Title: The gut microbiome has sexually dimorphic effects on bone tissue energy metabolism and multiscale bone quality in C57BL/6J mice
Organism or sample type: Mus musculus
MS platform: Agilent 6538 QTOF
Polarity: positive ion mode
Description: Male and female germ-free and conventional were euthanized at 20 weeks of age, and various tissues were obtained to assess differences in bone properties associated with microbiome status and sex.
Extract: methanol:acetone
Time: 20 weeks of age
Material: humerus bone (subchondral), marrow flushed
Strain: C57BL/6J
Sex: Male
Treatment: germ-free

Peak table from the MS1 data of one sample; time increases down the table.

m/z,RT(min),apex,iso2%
527.951,8.43,4.1e3,-
172.856,8.43,1.9e3,-
182.958,8.43,1.7e3,-
152.901,8.43,1.7e3,-
124.218,8.43,1.3e3,-
201.883,8.45,3.1e3,-
124.183,8.45,1.6e3,-
174.874,8.45,1.5e3,-
125.960,8.45,1.4e3,-
132.099,8.45,1.3e3,-
113.939,8.48,4.0e3,-
288.918,8.48,2.3e3,-
262.918,8.48,1.9e3,-
198.121,8.48,1.8e3,-
226.152,8.50,2.4e3,-
121.086,8.50,2.1e3,-
124.163,8.50,2.1e3,-
130.155,8.50,2.0e3,-
197.891,8.54,2.3e3,-
220.875,8.54,1.6e3,-
107.947,8.57,7.0e3,-
248.893,8.57,2.7e3,-
114.088,8.57,1.4e3,-
124.214,8.59,1.3e3,-
542.627,8.61,5.1e3,-
161.977,8.61,1.4e3,-
116.947,8.64,2.3e3,-
172.856,8.64,2.1e3,-
107.070,8.64,1.2e3,-
220.860,8.66,2.0e3,-
126.089,8.66,1.9e3,-
198.125,8.68,1.9e3,-
217.103,8.70,4.4e3,-
113.935,8.70,3.9e3,-
110.970,8.70,1.6e3,-
557.299,8.77,5.3e3,-
305.154,8.77,1.7e3,-
334.841,8.77,1.0e3,-
120.903,8.79,2.4e3,-
124.210,8.79,1.3e3,-
191.072,8.79,1.2e3,-
116.947,8.82,2.1e3,-
125.960,8.84,2.0e3,-
149.935,8.84,1.9e3,-
117.935,8.84,1.0e3,-
123.054,8.86,1.8e3,-
175.915,8.86,1.5e3,-
324.886,8.86,1.5e3,-
272.873,8.86,1.4e3,-
123.027,8.86,1.2e3,-
158.946,8.91,2.2e3,-
134.891,8.91,2.0e3,-
110.974,8.91,1.6e3,-
1221.975,8.91,1.2e3,-
115.956,8.93,6.1e3,-
100.939,8.93,2.1e3,-
111.965,8.93,1.8e3,-
152.901,8.93,1.7e3,-
144.923,8.93,1.7e3,-
126.997,8.93,1.3e3,-
571.976,8.95,5.0e3,-
133.964,8.95,1.5e3,-
353.263,8.95,1.2e3,-
217.097,8.98,4.7e3,-
113.939,8.98,3.3e3,-
139.100,8.98,2.6e3,-
124.163,8.98,2.1e3,-
141.933,8.98,2.0e3,-
305.148,8.98,1.9e3,-
178.884,8.98,1.9e3,-
112.976,8.98,1.7e3,-
220.854,9.00,2.2e3,-
116.951,9.00,2.1e3,-
124.276,9.00,1.1e3,-
232.886,9.02,1.7e3,-
124.253,9.02,1.3e3,-
124.229,9.02,1.2e3,-
217.103,9.04,4.2e3,-
278.886,9.04,1.1e3,-
1259.935,9.04,1.1e3,-
128.948,9.07,2.7e3,-
139.121,9.07,2.1e3,-
160.947,9.07,1.8e3,-
166.128,9.09,3.0e3,-
161.101,9.09,1.6e3,-
295.188,9.09,1.6e3,-
221.874,9.09,1.5e3,-
110.970,9.09,1.5e3,-
131.959,9.09,1.4e3,-
124.214,9.09,1.3e3,-
141.953,9.11,4.9e3,-
586.649,9.11,3.3e3,-
584.999,9.11,2.3e3,-
172.861,9.11,2.2e3,-
175.915,9.11,2.1e3,-
174.874,9.11,1.7e3,-
139.117,9.16,2.4e3,-
139.104,9.18,2.6e3,-
220.860,9.18,2.1e3,-
198.121,9.18,1.3e3,-
197.891,9.20,1.8e3,-
108.957,9.23,6.1e3,-
126.961,9.23,5.2e3,-
200.852,9.23,1.7e3,-
167.152,9.23,1.4e3,-
258.107,9.27,3.8e3,-
601.329,9.27,3.4e3,-
305.148,9.29,2.8e3,-
134.887,9.29,1.6e3,-
220.932,9.29,1.6e3,-
106.001,9.29,1.3e3,-
102.088,9.32,1.3e3,-
124.198,9.32,1.2e3,-
124.260,9.32,1.2e3,-
217.097,9.34,3.6e3,-
124.291,9.34,1.1e3,-
132.099,9.36,1.3e3,-
159.965,9.36,1.3e3,-
285.271,9.36,1.2e3,-
124.191,9.36,1.1e3,-
120.968,9.38,4.5e3,-
166.128,9.38,2.3e3,-
305.154,9.38,1.8e3,-
213.881,9.41,2.0e3,-
156.074,9.41,2.0e3,-
1259.930,9.41,1.7e3,-
157.891,9.41,1.6e3,-
110.970,9.41,1.3e3,-
120.964,9.43,6.6e3,-
616.001,9.43,2.9e3,-
107.070,9.43,1.2e3,-
122.141,9.43,1.1e3,-
115.956,9.45,5.0e3,-
295.188,9.45,1.7e3,-
122.080,9.45,1.3e3,-
102.937,9.48,1.9e3,-
174.874,9.48,1.9e3,-
318.871,9.48,1.3e3,-
114.088,9.48,1.2e3,-
324.886,9.48,1.0e3,-
137.106,9.50,4.4e3,-
193.923,9.50,1.9e3,-
182.958,9.50,1.2e3,-
123.054,9.52,1.7e3,-
245.095,9.52,1.4e3,-
124.148,9.57,4.1e3,-
125.964,9.59,1.6e3,-
124.152,9.61,4.3e3,-
214.136,9.61,2.8e3,-
226.152,9.61,1.7e3,-
172.856,9.61,1.6e3,-
220.927,9.61,1.4e3,-
1221.976,9.61,1.1e3,-
124.222,9.61,1.1e3,-
113.939,9.66,3.2e3,-
161.977,9.68,1.3e3,-
111.965,9.70,2.0e3,-
124.214,9.70,1.2e3,-
645.354,9.72,2.0e3,-
289.119,9.72,1.0e3,-
198.125,9.77,1.5e3,-
102.053,9.77,1.4e3,-
124.202,9.77,1.1e3,-
197.910,9.79,9.9e2,-
132.899,9.82,1.5e3,-
123.027,9.82,1.1e3,-
121.086,9.84,2.0e3,-
231.905,9.86,3.7e3,-
126.089,9.86,1.6e3,-
243.936,9.86,1.4e3,-
140.915,9.88,1.8e3,-
194.932,9.88,1.5e3,-
660.362,9.88,1.2e3,-
124.160,9.91,1.6e3,-
113.935,9.93,2.9e3,-
172.856,9.93,1.8e3,-
174.874,9.93,1.5e3,-
324.886,9.93,1.2e3,-
120.968,9.95,4.6e3,-
175.915,9.95,1.9e3,-
220.875,9.95,1.8e3,-
124.245,9.95,9.7e2,-
111.943,10.02,3.6e3,-
166.128,10.02,2.7e3,-
245.095,10.02,1.6e3,-
132.099,10.02,1.6e3,-
164.925,10.02,1.5e3,-
197.891,10.02,1.3e3,-
217.103,10.04,4.2e3,-
126.961,10.04,4.1e3,-
123.054,10.04,1.7e3,-
295.188,10.04,1.5e3,-
107.070,10.04,1.1e3,-
113.939,10.07,2.2e3,-
213.881,10.09,1.7e3,-
159.965,10.09,1.4e3,-
215.119,10.09,1.2e3,-
125.960,10.11,1.8e3,-
178.884,10.11,1.3e3,-
104.954,10.11,1.2e3,-
